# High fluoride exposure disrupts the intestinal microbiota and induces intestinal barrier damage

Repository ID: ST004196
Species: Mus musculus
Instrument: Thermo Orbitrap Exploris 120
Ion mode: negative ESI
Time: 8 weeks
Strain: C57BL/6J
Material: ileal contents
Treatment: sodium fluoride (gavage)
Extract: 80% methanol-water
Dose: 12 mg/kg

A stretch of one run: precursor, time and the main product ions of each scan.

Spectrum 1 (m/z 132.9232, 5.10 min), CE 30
100.933 23
115.920 100
116.920 3
132.923 40

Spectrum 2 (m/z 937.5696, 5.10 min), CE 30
527.266 3
528.271 5
529.282 100
530.285 6

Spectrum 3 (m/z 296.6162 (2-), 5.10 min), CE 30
78.624 1
79.957 1
88.916 1
96.960 5
134.895 2
135.895 1
296.616 100
300.043 1
496.272 4
497.281 1

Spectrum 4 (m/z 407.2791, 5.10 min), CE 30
407.136 1
407.278 100
407.392 1
407.419 1

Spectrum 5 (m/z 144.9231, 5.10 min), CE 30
100.933 100
101.934 3

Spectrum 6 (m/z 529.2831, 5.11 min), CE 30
96.960 1
529.281 100

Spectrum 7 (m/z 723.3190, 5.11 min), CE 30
96.960 3
313.238 13
314.241 10
315.245 1
407.280 4
408.283 5
409.285 1
587.267 7
723.319 100

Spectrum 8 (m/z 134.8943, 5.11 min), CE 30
134.866 2
134.894 100
134.922 1

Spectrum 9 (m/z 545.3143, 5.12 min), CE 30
203.081 1
283.239 3
423.297 3
428.272 1
455.286 4
485.297 5
499.177 2
499.303 1
515.306 4
545.315 100

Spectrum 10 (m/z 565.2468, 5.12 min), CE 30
100.933 100
101.933 2
116.928 2
180.890 2
485.232 2
503.246 22
565.243 5

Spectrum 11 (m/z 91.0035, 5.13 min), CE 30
44.998 100

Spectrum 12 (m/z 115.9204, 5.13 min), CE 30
99.926 6
115.920 100

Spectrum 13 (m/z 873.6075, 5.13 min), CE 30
465.320 100
466.323 6

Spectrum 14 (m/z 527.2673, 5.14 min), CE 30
96.960 1
116.928 1
152.995 1
483.278 2
527.266 100

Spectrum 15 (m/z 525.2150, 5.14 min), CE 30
78.959 14
116.928 17
140.012 4
152.995 100
153.999 5
171.006 4
437.266 29
438.270 15

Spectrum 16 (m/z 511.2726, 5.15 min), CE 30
80.965 5
96.960 14
152.996 2
227.031 1
227.201 1
283.264 12
465.320 1
474.207 1
475.211 3
511.271 100

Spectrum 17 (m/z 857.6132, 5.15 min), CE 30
407.279 5
447.312 2
448.315 3
449.324 3
463.303 3
464.308 5
465.320 100
466.323 7

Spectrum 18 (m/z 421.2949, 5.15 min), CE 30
421.143 1
421.294 100
421.413 1
421.443 1

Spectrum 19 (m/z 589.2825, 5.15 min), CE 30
96.960 2
100.934 1
116.928 2
125.873 1
198.863 1
200.859 1
350.234 1
453.230 2
589.283 100

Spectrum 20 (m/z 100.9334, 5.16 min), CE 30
73.029 1
100.933 100

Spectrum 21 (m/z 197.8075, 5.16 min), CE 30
160.842 26
162.839 66
197.808 100

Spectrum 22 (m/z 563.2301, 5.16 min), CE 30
98.939 4
100.933 100
115.920 2
116.928 4
483.220 6
501.230 33
519.241 19
527.210 2
545.229 3
563.232 20

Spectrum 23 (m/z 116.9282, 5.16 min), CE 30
73.029 1
99.926 2
116.928 100

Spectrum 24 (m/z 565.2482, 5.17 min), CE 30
100.933 100
101.934 11
102.931 6
116.928 6
180.890 9
475.232 3
485.228 3
503.243 24
521.242 4
529.218 2

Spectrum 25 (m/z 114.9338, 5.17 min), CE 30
97.931 2
99.926 3
114.934 100

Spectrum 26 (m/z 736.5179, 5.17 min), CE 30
81.837 5
736.517 100

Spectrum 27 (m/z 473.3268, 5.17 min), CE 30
405.265 1
429.342 1
473.325 100

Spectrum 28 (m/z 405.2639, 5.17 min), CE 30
361.272 1
405.263 100

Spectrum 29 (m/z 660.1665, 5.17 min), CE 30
511.158 11
526.181 16
570.171 100
571.174 8
602.161 3

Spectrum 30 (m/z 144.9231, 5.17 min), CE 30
100.933 100
101.933 2
